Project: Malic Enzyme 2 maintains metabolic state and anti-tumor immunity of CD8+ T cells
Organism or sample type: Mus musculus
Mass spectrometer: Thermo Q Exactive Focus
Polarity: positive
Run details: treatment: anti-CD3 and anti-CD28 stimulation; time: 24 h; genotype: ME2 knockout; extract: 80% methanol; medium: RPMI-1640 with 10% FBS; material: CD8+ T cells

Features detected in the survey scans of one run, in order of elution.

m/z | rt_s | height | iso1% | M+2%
216.839 | 856 | 2.2e5 | - | -
317.923 | 856 | 1.6e5 | - | -
354.774 | 856 | 1.5e5 | - | -
158.096 | 856 | 1.3e5 | - | -
214.840 | 858 | 2.3e6 | - | -
122.924 | 858 | 1.9e6 | - | -
350.754 | 858 | 1.7e6 | - | -
270.807 | 858 | 9.0e5 | - | -
366.785 | 858 | 7.7e5 | - | -
406.721 | 858 | 7.0e5 | - | -
352.752 | 858 | 5.9e5 | - | -
138.919 | 858 | 5.3e5 | - | -
448.731 | 858 | 3.7e5 | - | -
488.666 | 858 | 3.7e5 | - | -
394.904 | 858 | 3.6e5 | - | -
156.042 | 858 | 3.5e5 | - | -
408.719 | 858 | 2.7e5 | - | -
424.282 | 858 | 2.7e5 | - | -
312.817 | 858 | 2.6e5 | - | -
374.799 | 858 | 2.4e5 | - | -
194.905 | 858 | 2.2e5 | - | -
276.908 | 858 | 2.1e5 | - | -
391.284 | 858 | 1.6e5 | - | -
290.883 | 859 | 2.4e6 | - | -
372.829 | 859 | 1.3e6 | - | -
350.896 | 859 | 1.3e6 | - | -
330.819 | 859 | 1.2e6 | - | -
317.115 | 859 | 1.0e6 | - | -
192.906 | 859 | 1.0e6 | - | -
412.764 | 859 | 9.9e5 | - | -
220.901 | 859 | 9.7e5 | - | -
274.909 | 859 | 9.3e5 | - | -
278.951 | 859 | 8.6e5 | - | -
318.878 | 859 | 7.2e5 | - | -
470.806 | 859 | 7.0e5 | - | -
296.927 | 859 | 5.5e5 | - | -
428.796 | 859 | 5.2e5 | - | -
430.871 | 859 | 4.9e5 | - | -
414.897 | 859 | 4.7e5 | - | -
472.804 | 859 | 3.9e5 | - | -
